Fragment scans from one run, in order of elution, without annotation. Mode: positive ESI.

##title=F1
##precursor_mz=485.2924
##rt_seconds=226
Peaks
146.089:454; 173.136:431; 209.075:310;
212.143:333; 213.164:386; 288.985:439;
337.263:371; 412.287:666; 413.265:999;
430.293:530; 431.294:318; 448.297:325;
466.319:348; 468.328:333; 470.288:636;
485.286:462

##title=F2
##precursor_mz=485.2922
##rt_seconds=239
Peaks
147.081:183; 155.823:174; 159.115:183;
203.109:204; 227.173:161; 251.128:161;
255.117:168; 319.241:228; 337.253:320;
338.254:183; 380.795:177; 412.285:828;
413.268:390; 430.296:271; 431.297:277;
448.293:180; 466.319:497; 467.307:192;
468.338:195; 470.284:317; 483.255:174;
485.288:999

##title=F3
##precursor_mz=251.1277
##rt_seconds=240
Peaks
121.025:140; 149.063:99; 153.067:70;
166.982:69; 193.091:50; 195.107:54;
205.123:48; 208.112:53; 232.099:86;
235.133:96; 237.145:50; 244.138:149;
249.107:62; 249.145:162; 251.124:999

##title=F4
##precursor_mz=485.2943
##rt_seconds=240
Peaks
158.081:243; 211.144:258; 227.142:228;
229.159:270; 278.938:188; 337.252:644;
338.257:197; 412.289:999; 413.267:395;
430.293:598; 431.290:267; 448.309:255;
449.306:219; 466.318:696; 467.316:565;
468.320:231; 470.285:450; 476.277:194;
476.783:206; 483.212:273; 483.271:210;
485.291:944

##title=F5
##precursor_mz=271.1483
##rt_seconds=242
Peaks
97.991:322; 105.068:494; 131.086:355;
142.081:322; 143.106:278; 196.071:316;
200.153:527; 212.089:328; 217.124:366;
222.140:344; 223.108:322; 224.041:328;
226.920:361; 244.131:833; 249.118:316;
249.993:322; 253.136:705; 253.190:278;
262.143:999; 269.020:377; 269.209:383;
271.152:272

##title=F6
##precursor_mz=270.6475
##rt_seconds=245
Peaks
91.054:116; 115.075:118; 139.110:114;
145.069:112; 175.112:89; 185.079:120;
185.130:91; 194.101:116; 222.138:285;
238.113:180; 243.057:126; 243.090:91;
244.225:122; 252.726:116; 253.137:264;
256.993:136; 261.734:112; 262.144:999;
268.205:177; 269.145:157

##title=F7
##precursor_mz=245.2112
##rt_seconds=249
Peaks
95.084:302; 109.099:195; 113.955:275;
133.064:275; 172.111:320; 180.173:213;
183.169:169; 187.136:284; 188.138:400;
191.068:182; 198.186:333; 201.116:182;
203.107:453; 205.092:280; 214.162:253;
215.164:360; 226.180:999; 227.183:360;
243.196:231; 245.208:431

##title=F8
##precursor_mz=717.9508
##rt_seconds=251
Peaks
227.142:64; 319.244:62; 320.245:47;
337.253:234; 338.257:51; 412.285:582;
413.285:213; 430.294:309; 431.300:71;
448.299:94; 449.304:50; 466.317:359;
467.318:110; 485.285:84; 485.794:54;
486.295:34; 488.298:179; 504.263:999;
505.267:305; 506.275:44; 522.273:67;
717.947:158

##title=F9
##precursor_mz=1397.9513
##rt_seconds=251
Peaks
337.251:54; 412.284:372; 413.286:123;
414.286:28; 415.298:23; 430.296:923;
431.298:221; 432.299:51; 433.304:17;
448.306:592; 449.311:305; 450.322:41;
466.316:999; 467.319:299; 468.323:86;
469.326:31; 931.624:913; 931.767:18;
932.630:606; 933.628:186; 934.633:40;
936.656:27

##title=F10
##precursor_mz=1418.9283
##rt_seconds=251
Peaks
412.282:88; 413.288:27; 430.295:126;
448.305:111; 449.302:37; 450.308:30;
466.318:200; 467.322:106; 488.299:999;
489.301:447; 490.304:56; 717.929:34;
718.441:28; 931.613:56; 953.608:663;
954.609:269; 955.616:120; 956.630:36;
969.570:107; 970.578:122; 971.574:41;
1184.760:30

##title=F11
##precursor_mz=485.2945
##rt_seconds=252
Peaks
157.099:104; 185.129:139; 198.110:104;
199.147:178; 209.133:192; 213.159:135;
242.195:101; 293.233:131; 319.240:289;
320.246:111; 337.253:487; 338.247:125;
412.283:999; 413.279:450; 430.296:573;
431.302:101; 448.306:359; 466.315:817;
467.316:283; 470.289:177; 476.793:113;
485.289:860

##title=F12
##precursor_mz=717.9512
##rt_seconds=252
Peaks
269.160:83; 277.192:82; 302.177:174;
337.253:163; 338.258:104; 412.285:999;
413.291:257; 430.293:267; 448.303:174;
449.320:102; 466.313:425; 467.315:145;
468.245:74; 468.333:109; 485.284:96;
488.299:197; 489.308:96; 504.261:805;
505.266:254; 506.266:89; 523.270:131;
717.948:306

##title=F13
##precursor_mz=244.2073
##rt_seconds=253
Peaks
148.112:65; 158.096:144; 171.104:73;
182.140:80; 183.139:101; 185.118:94;
186.126:86; 198.128:173; 200.141:115;
203.095:131; 214.158:76; 215.173:66;
216.171:61; 227.077:56; 242.193:191;
244.207:999

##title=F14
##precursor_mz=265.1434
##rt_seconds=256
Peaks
165.062:102; 184.107:141; 194.091:136;
195.095:109; 196.112:73; 208.115:80;
209.121:123; 222.141:113; 224.137:125;
235.140:68; 236.144:286; 248.119:118;
249.131:68; 251.165:82; 253.081:71;
263.164:213; 265.140:999

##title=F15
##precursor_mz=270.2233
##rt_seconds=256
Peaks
123.081:86; 135.110:51; 182.024:55;
212.138:46; 224.146:55; 227.065:78;
229.080:41; 241.090:78; 242.150:73;
255.111:67; 268.121:79; 268.209:369;
270.222:999

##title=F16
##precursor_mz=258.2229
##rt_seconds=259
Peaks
106.078:57; 129.847:63; 158.101:51;
160.115:39; 172.111:57; 174.130:51;
183.120:44; 185.105:46; 186.125:48;
200.146:79; 201.147:77; 202.165:53;
214.158:75; 216.092:43; 221.059:57;
227.167:47; 228.175:47; 243.205:40;
256.114:43; 256.206:317; 258.223:999

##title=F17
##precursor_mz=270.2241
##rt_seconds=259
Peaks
146.041:64; 149.131:51; 171.111:34;
176.095:49; 185.117:47; 210.129:61;
224.144:46; 227.097:33; 229.121:57;
235.142:46; 237.849:56; 240.176:55;
241.094:51; 242.106:48; 245.093:47;
255.112:39; 267.193:32; 268.117:57;
268.205:348; 270.221:999

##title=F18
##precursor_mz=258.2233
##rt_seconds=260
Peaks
97.066:61; 145.830:60; 147.123:64;
158.094:44; 161.123:48; 185.128:113;
197.114:58; 200.143:51; 201.144:61;
202.152:47; 214.091:67; 215.074:54;
227.082:63; 228.171:98; 240.187:57;
242.192:61; 256.207:256; 258.222:999

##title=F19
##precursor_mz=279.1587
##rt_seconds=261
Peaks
97.993:347; 137.100:347; 149.066:353;
163.116:481; 181.089:488; 188.060:360;
195.113:286; 209.094:384; 210.124:268;
225.049:360; 237.147:402; 238.165:457;
242.113:347; 249.128:305; 261.147:329;
262.158:463; 263.206:445; 277.101:317;
277.138:305; 277.176:506; 277.216:323;
279.156:999

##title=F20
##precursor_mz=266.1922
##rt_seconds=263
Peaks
157.097:49; 160.165:72; 172.995:59;
182.094:50; 198.132:74; 208.112:95;
209.116:64; 210.131:112; 222.120:50;
223.125:48; 224.142:71; 235.137:70;
237.149:70; 237.198:44; 238.163:53;
250.158:48; 251.161:48; 257.134:71;
264.176:188; 266.192:999

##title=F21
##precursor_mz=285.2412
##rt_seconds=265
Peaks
183.083:269; 185.123:168; 187.122:248;
195.113:168; 200.145:210; 226.073:164;
241.085:260; 251.091:256; 255.113:189;
267.207:239; 283.227:545; 285.240:999

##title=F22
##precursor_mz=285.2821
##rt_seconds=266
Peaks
107.084:298; 122.063:402; 173.030:247;
184.120:318; 211.022:383; 213.072:247;
222.099:402; 222.909:370; 225.133:350;
240.229:357; 270.073:247; 278.045:474;
283.123:279; 283.187:247; 283.221:999;
285.283:519

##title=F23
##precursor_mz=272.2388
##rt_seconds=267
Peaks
135.086:61; 148.106:39; 158.099:75;
172.114:48; 174.121:57; 178.133:53;
183.131:50; 186.124:70; 191.067:40;
197.071:33; 204.088:59; 214.155:41;
228.177:63; 230.102:33; 244.202:40;
249.097:56; 254.123:55; 255.078:37;
270.123:40; 270.222:586; 272.237:999

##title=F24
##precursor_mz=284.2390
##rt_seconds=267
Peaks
111.082:53; 133.099:53; 135.076:49;
143.186:53; 183.174:83; 201.170:45;
202.175:35; 225.149:36; 226.112:56;
238.159:80; 239.168:40; 240.230:47;
240.947:55; 241.090:42; 241.120:56;
247.264:57; 261.097:90; 270.131:37;
282.128:67; 282.221:569; 284.237:999

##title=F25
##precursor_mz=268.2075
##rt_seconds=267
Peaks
181.092:87; 195.100:74; 196.109:206;
198.123:200; 210.122:140; 211.136:89;
212.138:89; 222.237:93; 224.141:159;
226.160:220; 227.077:99; 237.123:97;
239.170:109; 251.206:152; 266.191:470;
268.207:999

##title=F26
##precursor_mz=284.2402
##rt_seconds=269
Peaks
125.058:36; 170.098:28; 171.101:39;
173.033:34; 195.126:38; 203.050:38;
226.158:31; 227.082:49; 238.160:26;
240.234:49; 241.094:37; 242.108:39;
242.190:31; 245.962:38; 247.092:36;
252.170:32; 254.081:40; 255.111:81;
255.193:28; 282.122:42; 282.221:442;
284.237:999

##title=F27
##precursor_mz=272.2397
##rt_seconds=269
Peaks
105.056:48; 131.083:64; 146.091:50;
160.114:46; 185.119:49; 186.125:57;
198.123:49; 201.096:62; 214.156:70;
215.163:53; 216.172:63; 255.159:85;
256.194:60; 257.223:57; 269.216:54;
270.151:75; 270.223:564; 270.311:85;
272.238:999

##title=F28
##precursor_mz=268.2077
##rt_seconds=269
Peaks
170.101:77; 172.110:69; 182.104:57;
183.104:68; 185.119:57; 186.131:60;
211.134:74; 212.148:50; 233.193:99;
237.128:56; 238.160:124; 249.189:72;
252.180:71; 256.060:85; 266.190:232;
268.206:999

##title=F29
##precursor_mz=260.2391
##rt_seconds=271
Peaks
122.100:66; 135.091:73; 146.092:137;
147.104:68; 158.096:148; 159.101:116;
161.117:173; 179.083:66; 186.128:80;
188.142:141; 203.166:57; 205.093:91;
213.181:63; 221.123:89; 231.100:124;
246.126:73; 258.223:571; 260.237:999

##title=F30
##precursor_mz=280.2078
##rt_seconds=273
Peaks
144.919:64; 181.089:51; 195.105:87;
196.110:93; 197.119:44; 207.108:58;
214.072:68; 222.129:51; 232.921:69;
235.129:89; 247.172:48; 248.139:63;
250.156:113; 251.170:57; 252.161:68;
258.095:68; 260.155:60; 263.126:84;
265.192:98; 278.108:56; 278.191:163;
280.205:999

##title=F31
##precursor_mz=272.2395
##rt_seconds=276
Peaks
132.091:51; 137.092:54; 143.086:42;
146.068:52; 147.106:54; 157.098:64;
158.099:43; 160.112:35; 163.125:36;
172.112:142; 173.107:44; 186.129:68;
198.129:44; 199.139:53; 200.144:75;
214.155:43; 228.180:75; 235.905:56;
270.120:37; 270.221:287; 270.256:49;
272.236:999

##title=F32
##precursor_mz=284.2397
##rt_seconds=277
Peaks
109.102:34; 141.915:36; 160.117:25;
172.112:27; 173.032:66; 184.108:28;
198.131:47; 202.154:51; 210.110:27;
212.137:23; 214.156:25; 219.207:37;
226.165:49; 240.184:23; 268.213:37;
275.313:46; 282.220:186; 284.237:999

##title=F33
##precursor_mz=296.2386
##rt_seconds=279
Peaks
100.080:80; 193.122:75; 196.119:58;
210.118:49; 213.177:76; 225.025:75;
238.159:103; 245.068:75; 250.160:58;
261.065:79; 264.177:61; 268.124:51;
279.193:70; 294.221:639; 296.237:999

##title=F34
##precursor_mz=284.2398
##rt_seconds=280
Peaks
159.099:42; 161.123:126; 168.055:55;
173.037:82; 227.151:56; 239.167:46;
240.173:38; 242.189:39; 267.196:44;
282.220:336; 284.237:999

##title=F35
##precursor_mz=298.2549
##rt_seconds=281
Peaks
150.986:56; 159.055:55; 170.065:51;
198.122:44; 213.163:56; 236.129:74;
255.088:80; 255.116:79; 268.200:54;
280.111:36; 283.244:56; 296.237:464;
298.254:999

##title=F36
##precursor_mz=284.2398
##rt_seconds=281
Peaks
147.113:80; 173.033:76; 198.130:76;
198.984:83; 199.137:70; 200.140:151;
206.088:79; 211.058:65; 212.146:61;
219.172:94; 223.115:86; 225.144:111;
240.179:68; 251.157:58; 282.135:54;
282.224:228; 284.238:999

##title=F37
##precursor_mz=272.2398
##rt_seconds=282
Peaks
119.087:50; 145.095:48; 160.111:84;
162.131:70; 184.126:66; 185.099:100;
185.118:85; 189.076:64; 189.122:64;
200.144:57; 201.058:81; 202.157:56;
213.055:72; 231.116:81; 270.223:224;
272.237:999

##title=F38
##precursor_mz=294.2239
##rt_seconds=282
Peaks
183.014:59; 224.130:77; 264.174:59;
271.145:94; 276.170:72; 278.187:70;
280.219:83; 292.126:116; 292.209:244;
294.222:999

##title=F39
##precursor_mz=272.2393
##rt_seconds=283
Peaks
100.991:71; 107.082:52; 139.035:67;
157.104:65; 158.094:76; 160.114:65;
161.113:48; 171.108:56; 172.111:63;
185.095:52; 185.123:86; 186.131:99;
188.145:48; 189.156:53; 198.128:52;
200.131:68; 204.120:59; 242.150:69;
245.161:58; 270.120:46; 270.219:329;
272.237:999

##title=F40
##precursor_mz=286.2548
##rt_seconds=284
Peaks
157.089:82; 167.043:91; 186.138:73;
216.181:101; 227.076:58; 284.150:71;
284.237:759; 284.280:176; 286.251:999

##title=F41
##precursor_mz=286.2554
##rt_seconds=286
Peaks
111.036:90; 116.076:88; 149.117:83;
158.095:56; 172.114:131; 174.121:55;
178.043:83; 183.076:83; 186.138:75;
227.079:107; 229.084:56; 243.188:55;
259.142:79; 283.223:92; 284.201:66;
284.237:594; 286.253:999

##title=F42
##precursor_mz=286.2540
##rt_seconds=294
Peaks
158.095:49; 159.112:47; 169.097:45;
186.131:82; 187.124:51; 188.142:49;
203.084:49; 227.163:46; 245.110:49;
269.194:45; 271.181:65; 284.236:289;
286.253:999

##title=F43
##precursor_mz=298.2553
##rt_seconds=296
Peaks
137.107:58; 137.140:79; 152.984:65;
169.057:73; 174.126:57; 195.115:45;
206.125:66; 209.092:46; 222.927:63;
238.177:71; 256.205:51; 257.246:45;
265.029:63; 265.174:51; 279.141:67;
296.140:53; 296.239:165; 298.254:999

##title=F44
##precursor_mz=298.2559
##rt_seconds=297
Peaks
119.083:53; 146.098:47; 189.092:40;
193.200:63; 203.087:60; 212.142:60;
241.099:58; 252.119:42; 254.244:62;
257.255:113; 279.233:54; 291.085:62;
296.197:80; 296.239:174; 298.254:999

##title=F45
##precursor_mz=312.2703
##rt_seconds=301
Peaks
101.950:80; 137.062:70; 143.086:75;
145.107:68; 151.075:63; 179.103:73;
211.833:67; 214.090:73; 216.123:72;
228.102:73; 230.189:80; 239.136:56;
249.148:104; 251.142:73; 280.204:60;
305.858:73; 310.252:890; 312.269:999

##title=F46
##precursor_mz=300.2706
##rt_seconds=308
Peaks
139.075:58; 173.118:45; 213.155:45;
227.160:92; 241.151:43; 241.182:46;
243.202:45; 283.159:44; 298.251:407;
300.270:999

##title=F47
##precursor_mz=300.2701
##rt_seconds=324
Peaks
110.921:75; 201.074:73; 243.113:81;
256.213:49; 282.216:75; 298.249:130;
300.269:999

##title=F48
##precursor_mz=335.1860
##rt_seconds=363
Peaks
110.112:37; 133.072:34; 195.104:25;
211.062:28; 264.001:36; 277.182:27;
280.905:37; 291.090:28; 305.146:34;
333.181:73; 335.184:999

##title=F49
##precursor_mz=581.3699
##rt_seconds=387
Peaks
121.101:61; 171.055:47; 283.264:47;
305.889:67; 307.175:77; 339.296:50;
360.274:74; 406.023:81; 479.995:91;
581.367:999

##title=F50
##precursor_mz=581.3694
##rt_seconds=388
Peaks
138.988:61; 207.759:58; 222.944:60;
265.249:49; 365.252:70; 555.757:59;
581.367:999

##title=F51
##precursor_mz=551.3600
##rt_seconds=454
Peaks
127.040:55; 141.061:37; 155.075:27;
156.076:26; 183.097:35; 184.105:54;
186.090:65; 199.090:54; 215.089:111;
253.143:33; 303.141:46; 356.190:42;
425.219:57; 465.258:28; 479.263:42;
531.386:24; 549.382:26; 551.355:999

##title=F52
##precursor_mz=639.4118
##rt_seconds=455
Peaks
95.090:45; 200.099:71; 283.102:45;
287.140:43; 301.142:60; 307.261:57;
331.229:29; 342.316:44; 351.188:46;
351.241:30; 359.161:31; 359.206:31;
361.207:37; 363.220:52; 391.197:37;
393.214:38; 601.315:35; 636.356:30;
639.406:999

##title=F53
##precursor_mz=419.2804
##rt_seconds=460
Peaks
142.060:65; 242.171:48; 273.164:41;
292.141:52; 293.139:122; 295.204:44;
318.071:48; 333.166:34; 358.321:48;
398.378:49; 416.344:37; 417.262:55;
417.339:40; 419.276:999

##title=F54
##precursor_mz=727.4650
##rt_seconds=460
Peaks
312.114:43; 365.205:69; 453.142:49;
553.302:63; 727.459:999

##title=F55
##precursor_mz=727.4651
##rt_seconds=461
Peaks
243.088:68; 245.135:48; 271.160:73;
292.234:48; 337.214:59; 361.175:54;
375.259:44; 412.226:57; 419.183:143;
449.250:63; 723.481:49; 727.460:999

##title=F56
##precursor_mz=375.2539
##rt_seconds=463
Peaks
158.108:54; 179.017:49; 289.155:53;
355.171:55; 372.715:48; 375.249:999

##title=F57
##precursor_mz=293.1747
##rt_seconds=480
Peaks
99.050:61; 119.085:57; 133.103:64;
145.034:65; 149.133:50; 163.145:49;
181.050:131; 199.158:72; 224.152:65;
249.119:64; 278.104:51; 291.227:79;
293.172:999

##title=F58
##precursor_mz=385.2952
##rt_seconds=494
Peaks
181.050:56; 201.131:59; 313.157:71;
333.177:55; 345.219:79; 349.061:82;
368.326:47; 382.341:127; 383.348:107;
385.293:999

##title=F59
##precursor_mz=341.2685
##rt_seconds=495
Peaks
145.100:85; 157.101:62; 160.111:70;
168.085:79; 169.105:70; 181.167:85;
198.065:106; 199.146:62; 217.110:86;
241.193:52; 266.118:58; 271.213:77;
293.222:89; 294.214:69; 299.163:63;
325.250:82; 339.229:165; 339.265:85;
341.266:999

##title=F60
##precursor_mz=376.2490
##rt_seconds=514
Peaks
119.086:51; 122.058:31; 123.035:38;
136.110:50; 157.107:40; 219.118:50;
227.099:33; 241.132:40; 245.126:36;
291.162:66; 294.201:69; 309.172:85;
316.229:79; 318.202:42; 333.224:188;
335.227:48; 344.169:38; 351.232:28;
355.267:48; 374.222:73; 374.257:63;
376.245:999

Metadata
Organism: Cyanobacteria
Acquired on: maXis
Preparation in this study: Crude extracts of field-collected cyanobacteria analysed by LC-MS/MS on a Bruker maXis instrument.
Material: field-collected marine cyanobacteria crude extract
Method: maXis LC-MS/MS
Data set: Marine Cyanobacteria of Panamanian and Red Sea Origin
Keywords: cyanobacteria
MassIVE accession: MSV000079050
